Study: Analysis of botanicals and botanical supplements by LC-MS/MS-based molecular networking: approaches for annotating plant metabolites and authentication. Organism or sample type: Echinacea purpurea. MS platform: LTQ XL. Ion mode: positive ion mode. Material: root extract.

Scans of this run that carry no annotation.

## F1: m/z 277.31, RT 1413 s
235.13,100 259.13,69 221.07,60 165.02,44 241.20,44 179.06,27 149.03,22 207.08,20 231.14,20 161.01,19 163.08,19 134.92,18 177.19,17 175.11,17 171.02,15 217.22,15 146.96,14 277.13,13 94.91,13 133.06,12 120.95,12 189.09,12 151.09,11 193.03,11 173.06,10 92.90,8 130.94,8 199.07,8 185.08,8 202.95,7 106.92,7 195.18,7 119.08,6 109.04,6 178.08,5 249.16,5

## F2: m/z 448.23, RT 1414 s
430.31,100 448.35,81 438.66,58 439.38,45 416.44,41 337.17,40 396.75,30 429.24,30 302.60,30 294.16,29 361.19,26 375.23,26 418.21,26 346.89,24 188.91,22 403.22,22 309.11,22 262.30,21 331.30,20 431.27,20 362.52,19 413.20,18 243.26,18 404.29,15 287.13,15 214.88,14 390.25,14 279.79,14 330.34,14 348.30,13 206.26,13 156.24,12 432.29,12 211.26,11 360.27,11 412.31,10

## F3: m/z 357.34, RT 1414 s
357.30,100 269.05,28 339.24,9 329.31,6 268.14,5 311.40,4 251.01,4 313.42,4 300.27,3 267.04,3 286.96,3 325.30,3 341.22,3 289.12,3 284.89,3 296.28,2 243.08,2 284.09,2 327.01,2 355.18,2 273.02,2 235.15,2 246.29,1 258.08,1 299.03,1 321.10,1 338.41,1 315.70,1 330.30,1 312.16,1 342.14,1 262.25,1 265.14,1 259.20,1 189.05,1 133.04,1

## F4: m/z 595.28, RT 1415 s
369.15,100 493.30,53 192.95,42 337.09,32 176.97,20 215.04,14 461.25,12 207.02,9 471.12,8 391.19,4 492.50,4 359.23,3 191.05,3 315.03,2 351.23,2 300.17,2 301.20,2 317.07,2 295.15,1 309.31,1 277.15,1 179.02,1

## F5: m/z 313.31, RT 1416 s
313.24,100 295.11,37 269.93,33 267.75,24 252.49,24 103.27,19 255.11,15 277.09,12 196.93,11 254.21,11 271.27,10 280.97,8 169.11,8 214.10,8 284.17,8 272.16,7 111.90,7 264.21,7 228.17,6 211.13,6 177.04,6 162.99,6 285.28,6 280.04,6 305.49,5 107.04,5 258.05,5 221.04,5 296.11,5 225.96,5 291.72,5 231.12,4 198.89,4 303.94,4 228.91,4 283.15,4

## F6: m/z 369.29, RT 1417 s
337.14,100 176.92,19 207.04,14 190.98,11 215.09,6 160.96,4 192.03,3 341.18,2 179.01,2 149.01,2 309.08,2 327.25,2 167.06,2 351.25,2 193.04,1 130.92,1 295.15,1 319.13,1 132.98,1

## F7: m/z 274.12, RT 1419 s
201.00,100 175.08,77 158.97,33 172.96,32 118.99,22 133.06,14 130.88,12 256.20,11 140.00,11 144.99,11 183.07,11 156.05,10 90.92,9 116.97,8 104.88,6 218.19,6 147.00,5 135.04,5 203.11,4 206.19,4 128.07,3 155.09,3 274.15,3 129.03,3 255.32,2 184.97,2 106.95,2 92.97,2 140.96,2 232.21,2 94.87,1 246.22,1 156.97,1 194.12,1 161.08,1 239.34,1

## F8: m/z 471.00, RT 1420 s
369.13,100 193.00,23 337.15,12 176.97,12 161.01,10 207.03,9 215.07,6 453.33,6 351.36,6 368.06,5 187.06,4 309.24,4 341.08,4 327.20,3 461.52,3 338.54,3 183.04,3 190.96,2 174.90,2 438.45,2 397.23,2 398.14,2 383.29,2 281.26,2 310.14,2 439.19,2 291.78,2 386.26,2 315.83,2 257.27,2 429.29,2 272.08,2 434.31,1 167.00,1 328.35,1 427.20,1

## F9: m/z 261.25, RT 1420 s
261.10,100 206.02,81 247.12,58 202.08,21 246.22,10 145.87,10 243.20,8 233.11,8 219.14,7 214.99,6 172.98,5 203.17,4 204.91,4 225.04,4 187.00,3 217.13,3 175.58,3 174.02,3 158.92,3 200.56,2 217.93,2 186.33,2 177.07,2 224.01,2 88.05,2 160.06,2 231.24,1 132.00,1 259.23,1 120.96,1 133.79,1 256.26,1 160.93,1 118.88,1 181.19,1 104.98,1

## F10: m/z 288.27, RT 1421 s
201.03,100 175.06,94 173.00,56 118.87,50 133.02,41 158.94,40 131.07,29 116.99,24 104.92,24 90.91,24 218.07,24 270.25,22 142.07,14 147.03,13 181.19,12 144.90,11 232.08,9 183.15,8 258.18,7 260.30,6 166.10,6 246.08,6 130.41,5 87.92,5 107.04,5 208.16,5 92.95,5 170.04,4 288.13,4 156.18,4 157.11,4 203.12,4 142.98,4 199.95,3 234.15,3 242.29,3

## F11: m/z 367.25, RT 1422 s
335.15,100 245.10,17 367.12,13 358.02,11 309.31,11 349.22,10 311.31,8 330.46,8 352.28,7 307.29,6 284.75,6 336.15,6 339.22,5 244.26,5 280.68,5 283.37,4 338.51,4 228.53,4 310.24,4 293.54,4 294.44,4 243.01,4 346.26,3 108.07,3 316.32,3 161.14,3 208.92,2 252.78,2 235.07,2 191.02,2 331.50,2 251.39,2 301.38,2 277.05,1 229.44,1 223.19,1

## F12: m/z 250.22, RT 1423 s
167.01,100 94.79,72 176.97,58 108.98,34 149.01,27 80.86,20 194.11,20 135.03,20 159.02,20 106.93,18 93.05,17 151.06,13 166.24,11 78.90,11 120.89,8 132.98,7 130.98,7 168.02,6 142.03,6 250.11,6 90.87,6 117.08,5 151.99,5 221.80,4 73.94,4 122.92,4 76.91,4 118.86,3 127.95,3 99.84,3 208.22,3 232.16,3 109.80,3 104.91,2 181.99,2 154.11,2

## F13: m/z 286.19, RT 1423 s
199.00,100 130.88,88 172.99,67 116.87,57 171.05,37 216.19,35 156.98,19 128.99,15 144.98,15 154.05,11 143.05,10 258.19,9 181.05,9 147.96,9 268.29,8 169.99,8 201.10,6 104.85,5 114.88,5 215.19,5 90.92,5 243.13,4 257.17,4 144.17,3 174.04,3 188.07,3 286.56,3 132.98,3 142.05,3 153.19,3 239.19,3 166.05,3 212.09,3 159.07,3 236.27,2 201.98,2

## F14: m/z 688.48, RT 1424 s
615.40,100 632.35,51 670.62,30 614.37,27 307.24,23 542.46,20 281.25,20 373.29,18 441.32,18 587.55,17 355.17,17 347.17,17 293.08,17 387.27,16 265.09,16 329.21,15 319.20,15 292.29,15 357.30,15 303.16,14 279.17,14 333.22,14 349.21,14 345.13,13 331.28,13 335.24,13 255.22,12 321.26,12 559.32,12 305.13,12 317.40,12 413.25,12 448.33,12 359.18,12 282.40,12 541.29,12

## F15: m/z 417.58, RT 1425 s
340.21,100 380.94,84 243.12,47 399.26,36 221.01,33 417.63,31 371.34,28 359.32,22 287.06,21 408.33,19 284.33,18 177.07,18 199.07,18 313.36,16 385.08,16 301.13,15 361.29,15 388.24,15 382.94,14 409.01,12 282.20,10 293.99,10 279.15,9 380.12,9 250.85,9 298.08,8 267.15,8 283.43,8 305.10,8 330.23,8 375.04,7 154.79,7 302.10,7 320.23,7 201.12,7 290.74,7

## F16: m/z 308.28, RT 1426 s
266.99,100 308.17,88 290.14,67 293.17,62 294.27,62 203.41,60 291.29,54 280.20,51 215.82,43 231.40,41 257.02,38 207.19,34 198.63,31 279.31,30 258.20,29 299.15,28 250.12,28 272.23,27 224.85,25 292.34,25 166.06,24 235.03,24 271.34,23 265.37,23 208.22,22 183.61,21 289.33,21 249.47,20 264.49,18 197.78,18 287.91,18 171.25,17 182.98,17 217.09,17 204.28,15 193.07,15

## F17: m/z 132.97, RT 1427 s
104.95,100 90.84,59 88.82,36 132.88,24 54.93,2 79.05,2 66.91,1

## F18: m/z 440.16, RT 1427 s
340.32,100 425.31,92 325.19,77 327.18,68 412.39,59 421.96,56 367.31,54 253.08,47 286.26,41 266.25,40 310.45,39 370.19,39 355.33,39 353.19,38 352.50,36 333.62,30 309.12,30 430.96,28 328.73,26 265.26,26 228.11,26 440.01,25 342.60,23 317.22,23 280.41,21 386.90,21 307.25,20 350.37,20 262.23,19 287.26,19 279.08,19 276.46,19 278.39,18 299.15,18 296.16,16 335.27,16

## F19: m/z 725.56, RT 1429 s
598.51,100 725.50,96 707.55,67 607.55,57 697.45,54 716.17,50 482.37,46 667.56,38 444.51,35 596.41,33 597.31,32 600.43,26 584.36,25 655.65,25 417.35,24 481.33,22 558.37,22 663.89,20 497.49,20 634.21,19 496.35,19 709.37,18 652.35,18 661.63,17 657.49,17 589.43,17 547.62,16 418.47,16 595.63,16 708.35,16 283.13,16 693.59,14 557.45,14 403.35,14 459.26,13 554.59,13

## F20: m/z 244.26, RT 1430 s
144.93,100 188.01,67 116.91,61 170.89,57 143.07,52 216.07,23 174.07,19 131.00,14 128.98,13 90.87,13 229.11,11 132.03,10 105.01,10 202.11,9 127.92,9 130.19,9 160.04,8 148.02,8 153.00,7 172.94,7 146.01,7 236.46,7 115.96,6 146.98,6 161.11,6 114.94,5 158.96,5 157.08,5 102.91,4 230.34,3 156.12,3 171.97,3 107.04,3 203.01,3 140.11,3 186.16,2

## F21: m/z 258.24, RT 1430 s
144.93,100 116.88,51 187.96,50 230.15,47 170.96,32 143.08,29 240.10,22 159.99,12 202.23,10 104.87,9 114.90,6 129.92,5 130.91,5 170.06,4 161.10,4 127.91,4 190.11,4 174.15,4 181.25,3 238.25,3 216.87,3 156.94,3 207.30,3 142.40,3 90.96,2 129.05,2 155.16,2 243.10,2 184.82,2 179.15,2 153.07,2 146.20,2 220.98,2 258.06,1 231.29,1 216.18,1

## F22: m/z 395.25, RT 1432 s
376.96,100 337.10,82 318.26,56 277.25,54 349.27,49 341.22,48 307.23,43 386.36,39 221.05,38 358.31,30 334.97,23 395.58,23 353.07,22 368.32,21 359.09,20 199.19,19 265.20,18 338.41,18 269.03,17 386.97,17 324.31,17 274.15,17 311.33,17 363.24,16 310.60,15 215.32,15 351.04,15 377.63,15 161.50,14 313.22,12 327.80,12 270.75,11 330.43,11 308.20,11 210.20,11 319.44,10

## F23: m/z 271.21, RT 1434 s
253.15,100 211.14,53 243.19,53 225.08,39 235.19,31 215.12,16 209.08,16 159.04,15 173.04,14 170.99,14 183.07,13 197.18,13 147.03,12 168.98,11 143.05,11 155.07,10 229.20,10 175.06,10 271.19,9 201.09,8 156.98,8 187.01,8 145.00,8 161.00,7 185.04,7 207.13,6 269.16,6 193.08,6 133.17,6 213.10,5 163.07,5 119.06,4 131.02,4 227.18,4 191.05,3 181.05,3

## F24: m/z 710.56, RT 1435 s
583.41,100 353.32,32 543.34,27 609.32,23 547.49,22 444.23,21 606.43,20 481.43,14 529.47,14 533.59,10 403.31,10 510.49,10 708.52,9 595.46,8 378.11,8 507.42,8 682.39,8 646.49,7 569.43,6 637.23,6 634.55,5 430.00,5 700.93,5 496.46,5 555.42,4 544.51,4 541.43,4 581.49,4 467.25,4 545.46,4 597.66,4 493.43,4 468.19,4 470.32,4 441.47,4 605.62,4

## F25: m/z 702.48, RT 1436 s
629.61,100 684.56,67 646.47,63 615.49,52 601.41,47 441.23,34 412.96,33 542.36,33 587.63,31 415.18,30 361.22,29 556.35,27 375.24,27 335.26,26 399.30,26 370.98,25 563.59,25 632.41,24 357.38,24 383.28,23 265.16,23 372.22,22 385.20,22 561.34,21 488.42,21 702.64,21 347.26,20 469.21,20 281.07,20 422.22,20 434.31,19 384.18,19 397.28,19 257.10,19 373.25,19 323.24,19

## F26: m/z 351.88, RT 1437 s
315.03,100 308.00,40 315.81,30 301.49,18 271.45,13 293.11,12 294.40,12 323.86,12 323.23,12 278.89,10 352.25,10 268.20,9 296.09,9 203.86,9 278.13,9 243.41,8 342.66,8 333.14,8 324.52,7 309.00,7 305.20,7 302.16,7 337.19,6 269.37,6 252.01,6 193.00,5 310.20,5 280.32,5 235.13,5 336.06,5 230.75,5 225.70,5 329.39,5 322.45,5 208.12,5 236.72,4

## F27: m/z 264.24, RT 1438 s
181.01,100 94.91,31 176.98,24 108.92,22 194.12,21 134.99,16 149.03,14 106.88,12 80.81,12 190.97,12 166.01,11 92.92,9 78.80,8 179.96,7 141.99,7 159.07,7 116.91,6 125.02,6 120.89,6 151.05,6 87.97,6 90.93,6 246.12,6 132.91,6 119.07,5 130.96,5 111.89,4 151.99,4 264.15,4 182.08,4 104.88,4 168.07,3 147.01,3 113.97,3 173.03,3 196.02,3

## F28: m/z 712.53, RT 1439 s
585.41,100 584.48,46 611.50,35 544.51,20 530.45,16 483.56,16 608.53,15 549.44,14 512.39,12 548.44,12 378.23,12 545.44,12 446.14,10 583.48,10 445.35,10 535.38,10 710.90,9 481.84,9 520.42,8 693.58,8 543.73,8 404.32,8 597.48,7 519.39,7 586.89,7 497.25,7 683.95,7 569.54,7 694.60,6 508.51,6 667.54,6 697.81,6 531.42,6 506.45,6 379.22,6 354.29,6

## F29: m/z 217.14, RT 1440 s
216.99,100 175.01,27 80.76,20 202.02,15 146.92,14 199.09,13 189.61,10 135.14,8 160.98,8 208.62,7 118.92,7 136.92,6 161.91,6 132.98,5 90.79,5 215.10,4 173.09,4 155.32,4 166.30,3 149.04,3 143.86,3 202.99,3 107.09,3 188.97,3 209.73,3 158.89,3 190.32,2 151.47,2 187.85,2 159.90,2 108.89,2 104.97,2 98.81,2 94.81,2 131.78,1 110.92,1

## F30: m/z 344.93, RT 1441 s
308.07,100 316.70,32 294.30,27 308.88,23 257.68,17 271.39,15 317.34,12 295.28,10 335.95,9 261.20,8 243.44,8 327.16,8 345.23,7 258.83,6 280.19,5 208.23,5 224.50,4 273.29,4 322.44,3 293.10,3 324.25,3 272.28,3 166.95,3 287.01,3 210.81,3 231.09,3 269.16,3 311.18,3 211.63,3 144.96,3 221.19,3 318.43,3 320.34,3 330.32,3 268.08,3 244.52,3

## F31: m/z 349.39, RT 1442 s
349.28,100 291.30,12 331.22,7 305.23,4 321.15,4 289.25,4 307.29,3 334.16,3 320.09,3 322.13,2 333.18,2 292.26,2 335.00,2 293.14,2 316.16,1 306.38,1 230.08,1 277.16,1 281.39,1 243.30,1 232.87,1 308.21,1 254.13,1 312.37,1 266.07,1 265.04,1 318.84,1 340.21,1 174.93,1 235.09,1 273.06,1 210.98,1 280.09,1 303.24,1 261.04,1 299.32,1

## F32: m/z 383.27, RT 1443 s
327.21,100 267.05,22 281.16,13 207.14,4 383.24,4 365.13,4 271.04,2 355.37,2 193.08,2 181.07,2 351.20,2 368.25,2 309.13,2 253.15,1 225.01,1 341.81,1 347.05,1 325.01,1 325.90,1 369.26,1

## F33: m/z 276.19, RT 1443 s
177.04,100 165.97,72 120.96,71 135.04,69 175.03,50 166.98,41 203.09,38 142.00,27 92.80,27 194.14,26 160.98,25 94.93,22 132.98,21 106.90,20 118.87,18 146.95,15 128.00,13 90.93,13 185.05,12 104.90,9 220.14,9 109.99,8 108.91,7 80.94,7 258.22,7 78.86,6 192.19,5 149.05,5 142.95,5 99.92,5 248.20,5 85.89,4 168.11,4 222.26,4 152.00,3 208.16,3

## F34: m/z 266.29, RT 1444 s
182.97,100 182.08,73 196.19,31 181.08,29 94.97,24 95.96,21 109.84,21 150.12,16 80.96,16 266.23,15 209.17,12 153.17,11 113.02,11 195.18,11 108.94,11 248.35,9 87.91,9 251.08,9 135.98,9 126.08,9 110.98,9 151.90,8 148.56,8 93.04,8 151.08,7 116.99,7 115.05,7 230.16,7 198.14,7 179.02,6 244.83,6 91.99,6 96.92,6 81.91,5 97.91,5 223.93,5

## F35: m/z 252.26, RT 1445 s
161.06,100 179.06,93 94.98,42 96.97,39 196.11,39 252.18,32 168.04,27 142.08,27 234.06,26 118.95,26 156.16,24 209.89,22 178.07,22 92.91,20 109.05,19 215.74,18 137.06,18 73.80,17 184.22,17 135.10,16 223.99,16 81.02,16 132.78,15 109.88,14 237.97,13 99.98,13 169.94,13 82.89,12 96.19,12 104.78,12 194.03,11 108.12,11 150.01,10 198.14,10 106.81,8 127.62,8

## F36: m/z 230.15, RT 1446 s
130.90,100 173.98,87 128.93,63 90.92,37 131.86,37 146.01,35 157.01,34 115.94,24 155.92,21 202.19,20 188.12,13 158.91,10 230.07,8 216.08,8 212.21,8 161.92,7 132.93,6 164.31,6 147.10,6 103.06,6 215.07,5 104.87,5 127.91,5 114.76,4 180.32,4 97.91,4 183.85,3 203.06,3 159.65,3 144.83,3 155.17,2 117.79,2 153.03,2 208.28,2 174.91,2 134.00,2

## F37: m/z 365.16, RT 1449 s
243.14,100 347.18,26 305.20,23 300.41,13 365.20,12 319.23,12 350.24,10 329.27,10 263.19,10 307.29,9 328.63,8 320.24,6 130.97,6 197.21,6 291.19,5 304.03,5 216.13,5 308.17,4 179.07,4 293.74,4 253.05,4 314.82,3 341.51,3 224.10,3 323.23,3 337.56,3 193.02,3 290.20,3 313.32,3 237.25,2 321.73,2 279.37,2 222.03,2 345.14,2 162.76,2 282.21,2

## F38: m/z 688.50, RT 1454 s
615.45,100 584.48,66 632.57,64 670.41,53 541.34,43 614.82,38 291.10,36 559.38,35 347.17,33 413.25,33 587.49,30 321.34,24 380.50,23 329.34,22 597.48,22 330.25,22 349.35,22 516.27,22 375.31,21 441.37,21 333.05,21 542.28,21 514.39,20 341.36,20 458.29,20 549.21,20 243.29,20 381.43,20 399.27,19 385.25,18 343.22,18 360.26,18 297.22,17 423.29,17 350.43,17 357.16,16

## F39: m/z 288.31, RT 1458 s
201.02,100 175.05,70 159.02,37 118.98,32 173.09,29 153.89,18 170.12,16 132.95,12 145.05,11 131.02,11 270.30,9 218.04,7 183.06,7 116.95,6 260.28,6 90.89,6 220.18,5 134.96,5 142.08,4 217.15,4 156.79,4 146.99,4 142.98,4 104.98,3 87.92,3 258.20,3 244.16,2 214.11,2 128.95,2 288.16,2 184.15,2 203.14,2 92.93,2 222.28,2 246.22,2 241.36,2

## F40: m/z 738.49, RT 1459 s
611.41,100 597.58,44 720.55,25 637.61,22 559.57,21 738.52,20 571.67,19 583.45,17 623.53,17 665.34,17 575.55,16 710.64,16 674.63,16 311.46,16 458.45,15 491.41,15 555.56,14 634.68,13 728.44,13 295.45,11 417.49,10 524.34,9 529.40,9 620.53,9 547.43,9 446.95,9 498.52,9 509.37,8 561.48,8 533.55,8 721.77,8 349.43,8 557.40,8 483.56,8 636.86,8 359.55,7
